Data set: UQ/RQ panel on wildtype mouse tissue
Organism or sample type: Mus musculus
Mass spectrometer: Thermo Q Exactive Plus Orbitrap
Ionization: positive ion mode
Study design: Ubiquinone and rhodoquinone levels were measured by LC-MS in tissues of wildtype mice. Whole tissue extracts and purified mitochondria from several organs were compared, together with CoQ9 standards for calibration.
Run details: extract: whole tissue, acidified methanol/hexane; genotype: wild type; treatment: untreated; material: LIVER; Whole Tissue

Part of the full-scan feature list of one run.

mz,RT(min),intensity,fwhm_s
943.722,4.74,3.3e4,34
841.694,4.74,3.0e4,36
819.584,4.74,2.9e4,9
673.483,4.74,2.9e4,54
813.602,4.74,2.3e4,14
605.528,4.74,2.2e4,6
888.746,4.74,1.7e4,9
629.468,4.75,3.0e4,10
600.561,4.75,2.5e4,4
637.541,4.75,2.0e4,4
750.675,4.75,1.6e4,6
658.603,4.76,3.9e4,4
879.629,4.76,2.3e4,5
839.684,4.76,2.2e4,9
659.618,4.76,2.0e4,3
722.659,4.76,1.9e4,9
747.570,4.76,1.7e4,8
930.714,4.77,2.3e4,5
648.477,4.77,2.0e4,10
842.706,4.77,1.7e4,2
954.756,4.77,1.7e4,7
705.510,4.77,1.7e4,11
870.717,4.78,3.6e4,6
657.508,4.78,2.6e4,6
857.684,4.78,2.3e4,16
789.629,4.78,2.2e4,7
764.526,4.78,2.1e4,3
878.749,4.78,1.6e4,4
748.671,4.79,4.1e4,5
644.499,4.79,3.4e4,20
617.514,4.79,2.8e4,2
727.454,4.79,2.5e4,5
929.682,4.79,2.5e4,7
833.435,4.79,2.1e4,18
692.651,4.79,2.1e4,15
850.745,4.79,2.1e4,6
631.561,4.79,1.9e4,2
942.733,4.79,1.9e4,10
623.990,4.79,1.9e4,2
660.497,4.79,1.8e4,24
604.618,4.80,3.4e4,14
730.562,4.80,2.1e4,18
689.535,4.80,2.0e4,6
926.731,4.80,2.0e4,5
749.686,4.80,1.8e4,7
801.606,4.80,1.6e4,12
668.604,4.81,4.4e4,2
616.588,4.81,3.1e4,9
837.590,4.81,1.9e4,12
722.505,4.82,3.7e4,43
666.640,4.82,3.1e4,9
752.513,4.82,2.4e4,4
806.707,4.82,2.3e4,7
703.542,4.82,2.1e4,9
928.725,4.82,1.9e4,5
740.515,4.82,1.8e4,7
624.605,4.83,4.1e4,10
905.645,4.83,3.7e4,7
949.684,4.83,3.2e4,9
651.553,4.83,3.1e4,5
925.692,4.83,3.1e4,6
619.530,4.83,2.8e4,7
842.698,4.83,2.6e4,23
773.572,4.83,2.5e4,6
950.676,4.83,2.4e4,8
799.579,4.83,1.9e4,4
601.536,4.83,1.7e4,4
631.618,4.83,1.6e4,3
771.563,4.84,3.1e4,5
944.738,4.84,3.0e4,4
772.576,4.84,2.8e4,10
672.621,4.84,2.7e4,5
651.549,4.84,2.7e4,4
733.554,4.84,1.8e4,29
714.503,4.84,1.8e4,4
636.645,4.84,1.8e4,6
671.466,4.86,3.1e4,18
632.648,4.86,2.5e4,10
926.712,4.86,1.7e4,7
630.463,4.87,2.2e4,3
879.649,4.87,1.8e4,5
842.683,4.88,2.5e4,7
863.628,4.89,1.6e4,5
940.734,4.90,2.3e4,4
928.741,4.90,1.8e4,4
924.761,4.91,2.8e4,9
677.479,4.91,1.8e4,11
959.730,4.91,1.7e4,6
629.600,4.93,1.8e4,4
836.598,4.94,2.9e4,17
686.639,4.94,2.5e4,6
665.569,4.94,2.5e4,4
796.538,4.94,2.2e4,22
771.574,4.94,2.0e4,3
914.724,4.95,3.6e4,15
625.387,4.95,3.2e4,11
781.552,4.95,3.2e4,20
629.478,4.95,3.0e4,196
645.453,4.95,2.3e4,11
618.617,4.95,2.2e4,4
932.679,4.95,2.2e4,5
718.657,4.95,2.0e4,6
801.582,4.95,1.9e4,6
775.576,4.95,1.9e4,15
906.675,4.95,1.9e4,6
879.646,4.95,1.8e4,2
675.495,4.95,1.8e4,19
789.619,4.95,1.7e4,13
859.680,4.95,1.7e4,5
878.758,4.95,1.6e4,9
927.712,4.96,2.9e4,24
703.403,4.96,2.9e4,22
732.555,4.96,2.7e4,15
679.480,4.96,2.4e4,14
718.664,4.96,2.3e4,6
635.457,4.96,2.1e4,28
773.570,4.96,1.9e4,10
699.495,4.96,1.9e4,14
951.700,4.96,1.8e4,18
677.483,4.96,1.7e4,8
772.585,4.97,2.4e4,9
709.384,4.97,2.3e4,2
642.513,4.97,2.3e4,6
669.431,4.97,2.2e4,6
655.492,4.97,2.2e4,21
627.460,4.97,2.0e4,5
626.464,4.97,2.0e4,2
855.646,4.97,1.8e4,6
805.556,4.97,1.7e4,6
830.550,4.98,1.8e4,9
770.562,4.99,3.2e4,12
843.701,4.99,2.1e4,5
739.507,4.99,2.1e4,11
837.608,4.99,1.9e4,12
654.643,4.99,1.8e4,14
672.526,4.99,1.8e4,9
605.526,5.00,4.0e4,15
726.455,5.00,3.1e4,7
969.738,5.00,1.7e4,9
804.560,5.01,2.0e4,3
672.532,5.01,1.9e4,7
688.525,5.01,1.9e4,21
830.570,5.01,1.7e4,6
642.605,5.02,2.7e4,4
972.766,5.02,2.0e4,4
790.546,5.02,1.8e4,8
621.544,5.03,3.8e4,4
762.591,5.03,2.0e4,14
764.516,5.03,1.9e4,16
767.524,5.03,1.8e4,9
856.586,5.03,1.7e4,6
766.657,5.03,1.6e4,6
674.631,5.04,2.6e4,5
664.665,5.04,2.5e4,9
730.564,5.04,1.7e4,17
742.522,5.05,3.7e4,6
750.541,5.06,3.8e4,9
740.522,5.06,3.6e4,6
756.550,5.06,3.0e4,94
743.523,5.06,2.8e4,5
772.600,5.06,2.7e4,7
655.485,5.06,2.3e4,7
616.467,5.06,2.2e4,153
649.459,5.06,2.1e4,17
888.750,5.06,1.7e4,7
706.538,5.06,1.6e4,4
745.580,5.07,2.3e4,5
839.664,5.07,2.0e4,9
632.497,5.07,1.9e4,9
916.698,5.07,1.8e4,4
753.545,5.07,1.7e4,4
621.436,5.08,2.7e4,32
836.608,5.08,2.4e4,6
932.670,5.08,2.0e4,10
773.579,5.08,1.8e4,19
872.747,5.09,1.8e4,19
940.741,5.11,3.7e4,13
669.423,5.11,2.4e4,30
715.513,5.11,2.4e4,7
724.535,5.11,2.2e4,7
924.783,5.11,2.1e4,6
631.483,5.11,2.1e4,6
600.613,5.11,2.1e4,29
747.554,5.11,1.8e4,15
755.548,5.11,1.7e4,11
725.535,5.12,3.7e4,7
916.691,5.12,3.0e4,14
906.656,5.12,2.4e4,6
928.718,5.12,1.9e4,14
949.676,5.14,1.9e4,9
635.558,5.14,1.8e4,4
857.670,5.14,1.7e4,12
941.723,5.15,3.9e4,39
980.278,5.15,3.1e4,33
971.711,5.15,2.8e4,3
887.689,5.15,2.7e4,20
927.696,5.15,2.5e4,11
929.682,5.15,2.3e4,12
716.538,5.15,2.0e4,14
863.646,5.15,2.0e4,33
749.547,5.15,1.9e4,6
688.520,5.15,1.9e4,6
745.582,5.15,1.9e4,2
890.683,5.15,1.7e4,9
843.719,5.15,1.6e4,6
987.678,5.16,4.1e4,4
905.652,5.16,3.6e4,23
886.700,5.16,3.3e4,20
726.445,5.16,2.8e4,4
765.521,5.16,2.4e4,3
621.442,5.16,2.4e4,7
906.680,5.16,2.1e4,14
645.444,5.16,2.1e4,21
945.711,5.16,2.0e4,12
687.446,5.16,1.9e4,6
983.280,5.16,1.9e4,21
801.593,5.16,1.7e4,6
648.473,5.16,1.6e4,3
668.649,5.17,2.0e4,4
924.767,5.18,2.8e4,17
879.648,5.19,2.1e4,18
997.729,5.19,1.8e4,2
702.534,5.19,1.6e4,58
929.691,5.21,2.0e4,10
805.558,5.23,1.6e4,6
945.730,5.25,1.8e4,6
688.532,5.26,1.9e4,6
648.478,5.26,1.8e4,6
631.476,5.26,1.6e4,12
982.277,5.27,2.8e4,31
947.701,5.28,3.1e4,12
789.618,5.28,1.7e4,12
839.670,5.28,1.6e4,6
687.443,5.28,1.6e4,22
927.712,5.29,3.3e4,6
914.734,5.29,2.9e4,7
734.568,5.29,2.6e4,11
645.458,5.29,2.6e4,4
841.693,5.29,2.4e4,54
611.621,5.29,2.1e4,7
659.513,5.29,1.7e4,6
837.606,5.30,2.1e4,35
750.523,5.30,1.8e4,21
658.614,5.31,2.1e4,6
688.522,5.31,2.0e4,6
716.550,5.31,1.8e4,47
644.494,5.32,2.6e4,23
672.533,5.33,2.3e4,16
752.512,5.33,2.2e4,17
941.709,5.34,2.1e4,4
772.588,5.34,2.0e4,42
809.581,5.35,4.0e4,126
836.604,5.35,2.5e4,11
732.555,5.35,2.4e4,107
830.545,5.35,1.9e4,5
898.756,5.36,3.4e4,23
632.554,5.36,2.7e4,9
804.552,5.36,2.5e4,17
762.594,5.36,2.3e4,18
940.746,5.36,2.2e4,3
739.638,5.36,2.2e4,4
679.487,5.36,2.1e4,6
794.615,5.39,3.8e4,2
829.546,5.40,3.1e4,18
836.605,5.40,2.7e4,47
666.698,5.40,2.4e4,5
600.471,5.40,2.3e4,76
680.668,5.40,1.9e4,14
796.541,5.40,1.8e4,3
649.448,5.40,1.7e4,15
928.717,5.40,1.7e4,12
675.501,5.41,1.9e4,10
775.579,5.41,1.8e4,10
943.729,5.42,2.8e4,8
906.657,5.42,2.5e4,20
679.483,5.42,2.2e4,28
611.612,5.42,1.9e4,8
630.482,5.42,1.6e4,34
843.715,5.42,1.6e4,5
925.693,5.43,3.1e4,7
924.747,5.43,2.6e4,3
799.565,5.43,2.4e4,7
797.564,5.43,1.8e4,2
872.749,5.43,1.8e4,9
932.669,5.43,1.7e4,3
774.585,5.43,1.7e4,26
804.554,5.44,2.5e4,7
703.403,5.44,2.4e4,13
879.649,5.44,1.9e4,12
994.788,5.45,4.3e4,4
771.580,5.45,2.0e4,25
866.688,5.46,3.2e4,44
974.723,5.46,2.5e4,7
813.619,5.46,2.3e4,9
899.729,5.46,2.2e4,12
739.507,5.46,1.8e4,30
614.482,5.47,1.9e4,5
898.741,5.48,3.6e4,6
743.542,5.48,2.3e4,9
753.567,5.49,3.1e4,9
744.558,5.50,3.8e4,57
688.516,5.50,1.6e4,8
925.700,5.51,4.3e4,12
905.654,5.51,4.1e4,33
886.702,5.51,3.8e4,14
887.675,5.51,3.5e4,18
726.458,5.51,3.4e4,105
951.702,5.51,3.1e4,10
655.490,5.51,2.5e4,60
799.576,5.51,2.3e4,22
601.518,5.51,2.1e4,24
798.539,5.51,2.0e4,6
793.584,5.51,1.9e4,10
656.508,5.51,1.8e4,15
794.581,5.51,1.8e4,4
926.724,5.53,2.1e4,6
610.608,5.54,3.6e4,4
645.458,5.54,2.6e4,17
734.570,5.54,2.2e4,26
929.680,5.54,1.8e4,5
703.414,5.55,2.2e4,10
773.573,5.55,1.9e4,15
762.591,5.56,2.2e4,42
793.571,5.56,1.9e4,12
659.528,5.57,1.8e4,23
614.489,5.57,1.8e4,54
842.565,5.58,2.9e4,6
796.655,5.59,3.2e4,4
842.556,5.59,3.1e4,5
717.432,5.59,2.8e4,4
940.697,5.59,2.6e4,2
660.501,5.59,1.6e4,36
817.610,5.60,2.7e4,6
794.585,5.61,1.6e4,7
975.745,5.63,2.3e4,9
672.518,5.63,1.9e4,21
953.724,5.63,1.9e4,20
976.735,5.63,1.8e4,6
873.694,5.63,1.8e4,18
970.789,5.64,3.7e4,6
991.713,5.64,3.5e4,7
842.721,5.65,2.1e4,4
843.717,5.65,1.9e4,4
693.473,5.65,1.6e4,10
914.731,5.66,2.9e4,12
757.565,5.66,2.4e4,68
863.639,5.66,2.3e4,7
879.647,5.66,2.2e4,11
635.459,5.66,2.0e4,15
929.669,5.66,1.8e4,12
872.744,5.66,1.8e4,11
600.607,5.66,1.7e4,22
799.564,5.66,1.7e4,5
888.783,5.66,1.7e4,12
886.690,5.67,2.5e4,6
631.484,5.67,1.9e4,2
944.755,5.68,2.4e4,4
830.549,5.69,1.9e4,19
928.686,5.69,1.7e4,6
770.569,5.70,2.5e4,45
652.660,5.70,2.2e4,9
813.611,5.70,2.0e4,2
839.648,5.70,1.7e4,12
939.728,5.71,4.3e4,11
610.606,5.71,4.2e4,7
898.762,5.71,3.5e4,18
927.700,5.71,2.9e4,22
727.456,5.71,2.9e4,75
863.648,5.71,2.7e4,15
886.708,5.71,2.6e4,12
664.650,5.71,2.5e4,10
890.656,5.71,2.3e4,24
631.478,5.71,2.3e4,54
906.691,5.71,2.1e4,3
842.554,5.71,2.1e4,4
953.701,5.71,2.0e4,6
642.513,5.71,2.0e4,63
703.401,5.71,1.9e4,10
872.757,5.71,1.9e4,7
888.768,5.71,1.9e4,31
646.647,5.71,1.8e4,7
641.369,5.71,1.8e4,7
801.592,5.71,1.7e4,12
773.581,5.71,1.7e4,12
673.490,5.72,2.4e4,15
645.446,5.72,1.9e4,9
723.510,5.72,1.9e4,16
665.581,5.72,1.7e4,11
856.571,5.73,2.2e4,46
746.573,5.73,1.7e4,11
621.429,5.75,2.0e4,5
804.551,5.76,2.7e4,85
829.545,5.78,3.1e4,90
927.712,5.78,2.5e4,2
887.684,5.79,2.3e4,10
648.474,5.79,1.9e4,14
877.738,5.81,1.8e4,9
805.558,5.83,1.7e4,34
879.644,5.83,1.7e4,9
813.618,5.84,2.5e4,24
